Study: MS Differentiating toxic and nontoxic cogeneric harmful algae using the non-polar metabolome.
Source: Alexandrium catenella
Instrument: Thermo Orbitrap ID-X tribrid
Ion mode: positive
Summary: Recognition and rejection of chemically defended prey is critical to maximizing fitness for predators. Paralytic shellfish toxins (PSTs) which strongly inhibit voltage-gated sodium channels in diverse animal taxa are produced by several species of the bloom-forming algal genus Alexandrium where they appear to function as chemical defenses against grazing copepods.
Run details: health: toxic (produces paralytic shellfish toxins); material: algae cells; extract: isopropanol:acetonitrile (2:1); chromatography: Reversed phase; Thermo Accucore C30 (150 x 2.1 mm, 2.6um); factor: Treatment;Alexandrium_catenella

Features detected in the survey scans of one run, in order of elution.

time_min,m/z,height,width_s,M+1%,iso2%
6.83,958.749,2.6e6,6,93,24
6.83,1020.788,2.4e6,7,-,-
6.83,968.755,1.7e6,8,-,-
6.83,931.701,1.3e6,4,-,-
6.83,898.714,1.2e6,13,73,-
6.83,964.760,9.6e5,4,-,-
6.83,860.633,9.3e5,4,118,-
6.83,864.729,8.1e5,3,-,-
6.83,885.718,5.3e5,4,-,-
6.83,1026.812,5.1e5,10,-,-
6.83,1010.838,4.6e5,4,-,-
6.83,998.745,4.6e5,15,-,-
6.84,1044.771,4.4e6,4,67,25
6.84,1008.765,1.7e6,3,73,-
6.84,1078.865,1.3e6,8,72,34
6.84,1627.116,1.1e6,2,78,50
6.84,1104.880,1.1e6,4,69,-
6.84,1149.757,9.7e5,3,94,-
6.84,1534.171,8.0e5,2,-,-
6.84,990.832,5.3e5,2,-,-
6.84,938.779,4.7e5,9,-,-
6.85,1090.864,1.9e6,4,56,-
6.85,764.640,1.5e6,4,44,-
6.85,1216.065,1.2e6,2,-,-
6.85,619.527,1.1e6,3,-,-
6.85,834.719,7.5e5,3,64,-
6.85,955.700,6.6e5,4,-,-
6.85,436.342,5.3e5,15,-,-
6.85,891.690,5.2e5,8,-,-
6.85,905.685,4.5e5,7,-,-
6.86,614.572,4.6e6,3,35,-
6.86,537.572,4.0e6,3,30,-
6.86,1007.289,2.4e6,2,72,40
6.86,624.677,2.2e6,3,49,-
6.86,1005.715,2.0e6,4,61,17
6.86,860.698,1.8e6,3,59,-
6.86,1021.790,1.8e6,6,-,-
6.86,638.692,1.4e6,3,42,-
6.86,968.770,1.4e6,3,93,-
6.86,834.682,1.3e6,3,48,-
6.86,640.588,1.3e6,2,-,-
6.86,1070.838,1.3e6,5,70,-
6.86,930.776,1.0e6,4,-,-
6.86,860.734,1.0e6,3,-,-
6.86,897.680,9.2e5,4,33,-
6.86,944.791,7.3e5,3,52,-
6.86,913.711,6.7e5,2,-,-
6.86,1218.366,6.2e5,2,76,-
6.86,1214.974,5.7e5,3,-,-
6.86,1084.854,5.2e5,4,84,-
6.86,1096.854,4.5e5,3,64,-
6.86,1176.901,3.3e6,4,92,43
6.86,954.755,3.2e6,3,68,17
6.86,870.661,1.5e6,4,-,-
6.86,874.713,1.5e6,9,-,-
6.86,796.703,1.4e6,3,49,-
6.86,935.753,1.3e6,6,-,-
6.86,1196.834,1.1e6,2,56,-
6.86,1215.978,7.3e5,4,-,-
6.86,770.687,6.7e5,3,-,-
6.86,1203.920,5.4e5,11,-,-
6.86,1172.927,4.5e5,3,-,-
6.87,939.647,4.4e6,4,65,29
6.87,828.672,2.4e6,4,57,-
6.87,859.658,2.0e6,3,-,-
6.87,910.750,1.9e6,4,-,-
6.87,1852.353,1.9e6,2,52,-
6.87,911.753,1.8e6,3,-,-
6.87,838.713,1.5e6,3,53,-
6.87,816.672,1.1e6,4,49,-
6.87,896.677,9.8e5,4,-,-
6.87,947.695,8.6e5,4,-,-
6.87,1031.731,7.7e5,5,70,-
6.87,890.687,7.0e5,6,-,-
6.87,861.660,4.6e5,6,-,-
6.87,1322.020,4.5e5,4,-,-
6.87,790.656,4.5e5,8,-,-
6.88,922.692,1.7e6,3,58,35
6.88,1146.817,1.6e6,3,-,-
6.88,960.765,1.2e6,6,52,-
6.88,1851.347,8.6e5,3,-,-
6.88,991.757,5.7e5,5,-,-
6.88,1148.824,5.3e5,2,-,-
6.88,1178.865,5.0e5,3,-,-
6.89,1749.303,4.0e6,3,135,82
6.89,850.713,2.7e6,3,66,20
6.89,173.448,1.5e6,9,-,-
6.89,542.428,7.0e5,2,-,-
6.89,979.779,6.9e5,4,-,-
6.89,874.675,6.4e5,3,-,-
6.89,881.684,6.2e5,6,-,-
6.89,946.806,4.6e5,5,-,-
6.90,826.714,4.7e6,4,63,15
6.90,876.729,4.1e6,4,75,30
6.90,888.708,3.8e6,3,50,14
6.90,842.687,2.6e6,4,64,20
6.90,1652.211,2.4e6,3,112,61
6.90,890.744,1.8e6,3,62,-
6.90,820.646,1.4e6,4,-,-
6.90,953.763,1.2e6,4,-,-
6.90,874.692,1.1e6,3,84,-
6.90,541.425,1.1e6,3,-,-
6.90,946.692,1.0e6,4,-,-
6.90,1096.802,9.1e5,4,67,-
6.90,1754.258,8.5e5,3,127,82
6.90,830.688,7.5e5,3,-,-
6.90,886.750,7.4e5,5,-,-
6.90,926.781,7.2e5,4,47,-
6.90,980.755,4.5e5,6,-,-
6.90,905.588,4.5e5,4,-,-
6.91,928.739,1.8e6,3,91,-
6.91,914.744,1.6e6,3,-,-
6.91,1172.906,1.5e6,4,89,-
6.91,821.649,1.2e6,3,-,-
6.91,770.630,1.0e6,4,54,-
6.91,960.823,9.5e5,3,77,-
6.91,1673.272,9.2e5,2,69,-
6.91,929.758,9.2e5,14,-,-
6.91,1183.892,8.8e5,2,54,-
6.91,873.717,7.9e5,2,-,-
6.91,896.792,7.7e5,3,-,-
6.91,913.769,7.5e5,4,-,-
6.91,853.574,7.2e5,4,-,-
6.91,808.645,6.5e5,5,73,-
6.91,1413.079,5.4e5,3,72,-
6.92,1010.781,3.2e6,6,67,22
6.92,1166.865,2.4e6,3,85,-
6.92,954.718,1.5e6,3,50,-
6.92,934.749,1.3e6,3,-,-
6.92,831.670,8.4e5,3,-,-
6.92,1371.032,6.9e5,6,100,-
6.92,338.342,6.4e5,18,-,-
6.92,818.686,6.1e5,9,-,-
6.92,1015.736,4.9e5,2,-,-
6.92,949.732,4.6e5,3,-,-
6.93,978.812,2.1e6,3,49,-
6.93,958.750,1.6e6,8,-,-
6.93,942.755,1.2e6,4,-,-
6.93,992.827,8.9e5,3,90,-
6.93,989.721,7.7e5,6,86,-
6.93,913.690,7.2e5,4,77,-
6.93,863.616,6.9e5,3,55,-
6.93,1052.791,4.7e5,6,-,-
6.93,906.776,4.6e5,2,-,-
6.94,391.284,4.7e6,16,28,-
6.94,932.734,2.0e6,6,55,-
6.94,905.684,1.6e6,7,74,-
6.94,1047.806,1.1e6,4,-,-
6.94,279.159,8.5e5,5,-,-
6.94,1202.917,6.8e5,8,-,-
6.94,861.637,6.7e5,2,-,-
6.94,1002.812,5.8e5,4,68,-
6.94,1214.863,5.3e5,2,91,-
6.94,929.190,4.6e5,2,-,-
6.95,889.632,2.8e6,4,59,-
6.95,860.734,2.0e6,4,45,-
6.95,780.629,1.7e6,7,49,-
6.95,834.718,1.3e6,3,57,-
6.95,996.823,1.3e6,8,68,-
6.95,1478.091,6.8e5,2,-,-
6.95,1116.880,6.5e5,4,63,-
6.95,1178.917,5.5e5,3,77,-
6.95,920.312,4.8e5,3,-,-
6.95,973.711,4.7e5,5,-,-
6.96,954.755,4.7e6,4,68,20
6.96,1192.881,4.5e6,4,76,31
6.96,988.739,3.6e6,4,-,-
6.96,931.700,2.6e6,7,77,-
6.96,1052.828,1.2e6,4,60,30
6.96,1209.908,1.1e6,4,76,-
6.96,980.770,9.5e5,3,59,-
6.96,768.671,8.7e5,3,46,-
6.96,1010.838,8.2e5,5,63,-
6.96,984.822,6.2e5,5,61,-
6.97,1044.802,4.9e6,3,67,26
6.97,982.750,4.4e6,6,62,-
6.97,965.663,4.4e6,4,70,25
6.97,968.770,2.9e6,4,80,-
6.97,794.687,1.6e6,3,49,-
6.97,970.807,8.1e5,6,89,-
6.97,1066.843,7.7e5,3,60,-
6.97,1078.844,7.3e5,5,80,-
6.97,1828.353,5.7e5,2,-,-
6.97,994.786,5.6e5,7,-,-
6.97,1903.382,4.9e5,2,-,-
6.97,946.771,4.4e6,4,82,10
6.97,1081.308,3.3e6,3,88,80
6.97,1016.849,3.2e6,3,56,13
6.97,840.729,2.3e6,3,60,22
6.97,1030.865,2.0e6,4,62,19
6.97,1008.765,1.9e6,7,84,-
6.97,948.708,1.9e6,2,55,-
6.97,923.765,1.7e6,3,-,-
6.97,810.718,1.1e6,4,72,-
6.97,896.676,1.1e6,3,39,-
6.97,796.645,8.9e5,5,-,-
6.97,797.649,7.9e5,4,-,-
6.97,1271.000,7.7e5,4,104,-
6.97,965.742,7.0e5,4,-,-
6.97,553.440,6.5e5,4,-,-
6.97,1096.324,6.5e5,3,77,-
6.97,1905.386,6.1e5,2,-,-
6.97,1082.328,5.7e5,3,-,-
6.97,930.754,5.5e5,4,-,-
6.97,1003.779,5.4e5,13,-,-
6.97,1095.324,5.1e5,4,-,-
6.97,1702.307,5.1e5,2,-,-
6.97,815.675,5.0e5,5,-,-
6.97,880.752,4.7e5,5,-,-
6.97,963.805,4.6e5,4,-,-
6.98,1218.948,4.1e6,4,76,30
6.98,862.692,3.8e6,4,82,30
6.98,925.711,2.4e6,4,57,25
6.98,976.817,1.4e6,4,54,-
6.98,846.661,1.1e6,6,-,-
6.98,1777.334,1.1e6,3,135,67
6.98,1313.047,9.8e5,3,102,39
6.98,940.760,7.7e5,4,59,-
6.98,1651.288,7.1e5,3,-,-
6.98,1373.069,5.5e5,3,83,-
6.98,968.828,5.2e5,3,96,-
6.99,1652.291,1.3e6,2,37,-
6.99,890.724,8.8e5,3,68,-
6.99,1656.243,5.6e5,2,98,-
6.99,987.705,4.8e5,7,97,-
6.99,1036.797,4.6e5,4,-,-
6.99,855.590,4.5e5,3,-,-
7.00,878.745,2.2e6,6,49,-
7.00,952.760,1.8e6,14,-,-
7.00,915.705,1.5e6,4,68,-
7.00,852.729,1.2e6,4,55,-
7.00,889.690,1.2e6,4,40,-
7.00,822.661,1.1e6,4,53,-
7.00,1002.776,6.2e5,3,-,-
7.00,954.807,5.5e5,8,-,-
7.00,933.706,5.2e5,6,-,-
7.01,884.734,4.5e6,6,70,23
7.01,872.677,1.9e6,6,65,-
7.01,868.703,1.7e6,4,60,-
7.01,758.630,1.2e6,3,52,-
7.01,832.703,1.1e6,8,56,-
7.01,964.739,9.5e5,4,-,-
7.01,928.797,9.3e5,4,58,-
7.01,955.816,8.8e5,5,-,-
7.01,847.664,7.5e5,6,-,-
7.01,813.658,7.2e5,3,-,-
7.01,1428.075,6.7e5,3,96,53
7.01,930.772,5.8e5,2,-,-
7.01,1573.967,5.7e5,3,-,-
7.01,995.847,4.8e5,8,-,-
7.02,782.666,4.7e6,3,50,13
7.02,808.703,3.6e6,4,52,-
7.02,796.682,3.3e6,4,59,15
7.02,712.588,2.4e6,4,51,-
7.02,941.663,1.8e6,4,48,18
7.02,904.760,1.5e6,4,-,-
7.02,942.755,1.1e6,5,93,-
7.02,980.827,1.0e6,4,87,-
7.02,892.797,7.9e5,4,60,-
7.02,695.561,7.8e5,3,-,-
7.02,892.702,6.4e5,6,-,-
7.02,902.781,6.1e5,8,49,-
7.02,863.616,5.9e5,2,-,-
7.02,814.713,4.5e5,4,-,-
7.03,878.781,1.5e6,5,62,23
7.03,959.732,1.4e6,5,80,-
7.03,479.392,1.1e6,9,-,-
7.03,903.748,7.3e5,8,-,-
7.03,893.706,6.8e5,3,-,-
7.03,917.663,4.6e5,3,74,-
7.04,1006.786,3.6e6,4,78,-
7.04,888.699,3.0e6,4,23,-
7.04,1020.801,2.5e6,3,76,-
7.04,928.739,1.2e6,3,87,-
7.04,836.734,8.5e5,6,57,-
7.04,996.801,8.3e5,2,68,-
7.04,985.747,6.2e5,4,-,-
7.04,1050.870,5.7e5,4,76,-
7.04,944.735,5.4e5,10,-,-
7.04,1005.773,5.0e5,3,-,-
7.05,1046.817,4.2e6,4,72,41
7.05,952.797,2.7e6,7,66,17
7.05,1013.734,1.8e6,3,-,-
7.05,898.692,1.6e6,4,-,-
7.05,966.812,1.6e6,6,77,-
7.05,1955.413,1.2e6,3,145,99
7.05,1042.786,1.1e6,3,85,-
7.05,918.718,1.0e6,4,81,-
7.05,862.750,9.3e5,5,-,-
7.05,1024.854,9.0e5,4,81,-
7.05,1931.411,7.7e5,3,183,-
7.05,924.708,7.2e5,4,-,-
7.05,1038.870,6.9e5,3,60,-
7.05,1339.043,5.5e5,3,100,-
7.05,1028.770,5.1e5,4,-,-
7.05,942.703,4.7e5,6,144,-
7.06,974.724,3.5e6,4,73,27
7.06,884.734,3.4e6,2,-,-
7.06,967.679,3.1e6,4,62,26
7.06,990.754,2.4e6,4,83,-
7.06,1606.153,2.3e6,4,124,75
7.06,912.756,1.8e6,8,19,-
7.06,899.695,1.5e6,8,-,-
7.06,953.764,1.3e6,8,-,-
7.06,902.745,1.3e6,8,-,-
7.06,1200.959,1.2e6,3,87,27
7.06,1398.936,1.2e6,4,90,40
7.06,934.750,1.2e6,5,-,-
7.06,918.776,1.0e6,3,61,-
7.06,978.776,8.5e5,9,-,-
7.06,988.853,8.2e5,3,45,-
7.06,1103.773,8.1e5,4,92,-
7.06,865.691,6.4e5,13,56,-
7.06,1158.818,6.0e5,3,60,-
7.06,945.738,5.8e5,7,-,-
7.06,1204.932,5.0e5,4,89,-
7.06,1008.656,4.8e5,3,-,-
7.06,1349.048,4.7e5,3,99,-
7.07,978.812,3.4e6,5,68,-
7.07,1829.365,6.5e5,3,167,-
7.07,868.739,4.5e5,3,-,-
7.08,863.686,4.2e6,4,-,-
7.08,1124.834,4.1e6,4,76,39
7.08,1224.865,3.2e6,4,91,40
7.08,992.827,1.5e6,6,77,-
7.08,810.661,1.4e6,5,44,-
7.08,772.645,6.5e5,4,-,-
7.08,917.738,6.1e5,10,-,-
7.08,458.420,5.9e5,10,-,-
7.08,1399.063,5.6e5,4,109,-
7.09,784.645,3.6e6,4,63,17
7.09,906.755,2.5e6,3,78,-
7.09,860.734,1.3e6,5,55,-
7.09,920.770,1.3e6,6,68,-
7.09,1250.881,8.9e5,3,81,-
7.09,1379.106,8.3e5,4,105,-
7.09,810.697,7.3e5,5,-,-
7.09,854.724,7.0e5,5,-,-
7.09,835.722,6.0e5,7,-,-
7.09,842.636,4.8e5,4,-,-
7.09,696.614,4.8e5,3,-,-
7.09,995.331,4.5e5,2,-,-
7.09,938.781,4.0e6,3,60,23
7.09,1155.327,2.5e6,3,89,79
7.09,492.405,1.5e6,20,36,-
7.09,958.807,1.4e6,2,54,-
7.09,848.677,1.1e6,4,-,-
7.09,888.766,7.5e5,3,-,-
7.09,804.672,7.2e5,3,41,-
7.09,862.713,6.5e5,3,80,-
7.09,1232.885,6.5e5,6,99,48
7.09,1170.343,6.3e5,3,90,-
7.09,1028.791,5.9e5,4,86,-
7.09,1188.923,5.5e5,2,-,-
7.09,892.739,4.5e5,4,-,-
7.10,990.797,1.6e6,3,77,-
7.10,964.797,1.5e6,4,84,-
7.10,888.729,1.3e6,4,66,-
7.10,536.577,1.1e6,3,39,-
7.10,972.823,8.7e5,4,59,-
7.10,932.792,6.3e5,6,84,-
7.10,1156.347,5.1e5,3,71,60
7.11,478.389,3.2e6,24,-,-
7.11,1017.694,1.8e6,2,72,-
7.11,966.755,1.5e6,3,74,-
7.11,1040.770,1.4e6,3,79,-
7.11,760.645,9.2e5,3,47,-
7.11,998.787,5.4e5,3,-,-
7.11,909.716,5.0e5,3,-,-
7.11,1395.100,4.6e5,2,122,-
7.12,904.760,4.1e6,3,60,13
7.12,1082.817,3.8e6,3,77,30
7.12,1008.802,3.7e6,3,87,33
7.12,885.716,3.2e6,3,-,-
7.12,1022.817,2.6e6,3,67,21
7.12,943.679,2.4e6,3,51,-
7.12,878.745,2.2e6,4,54,-
7.12,1096.833,2.1e6,3,92,-
7.12,859.700,1.9e6,3,-,-
7.12,642.603,1.6e6,3,41,-
7.12,993.694,1.6e6,3,65,-
7.12,1393.122,1.0e6,5,74,-
7.12,1081.826,9.1e5,7,-,-
7.12,832.740,7.7e5,3,-,-
7.12,914.173,7.2e5,2,-,-
7.12,974.839,6.1e5,2,-,-
7.12,917.663,5.6e5,2,-,-
7.13,1058.817,3.3e6,3,76,28
7.13,1072.833,2.4e6,3,65,-
7.13,950.838,2.4e6,3,67,-
7.13,924.823,1.9e6,2,48,-
7.13,964.854,1.4e6,3,-,-
7.13,762.661,1.3e6,3,41,-
7.13,1374.937,1.2e6,4,90,-
7.13,982.786,1.1e6,2,-,-
7.13,1017.774,8.0e5,2,-,-
7.13,1080.823,7.9e5,7,-,-
7.13,883.770,5.3e5,4,-,-
7.14,908.791,4.5e6,3,67,20
7.14,1018.865,1.7e6,3,85,-
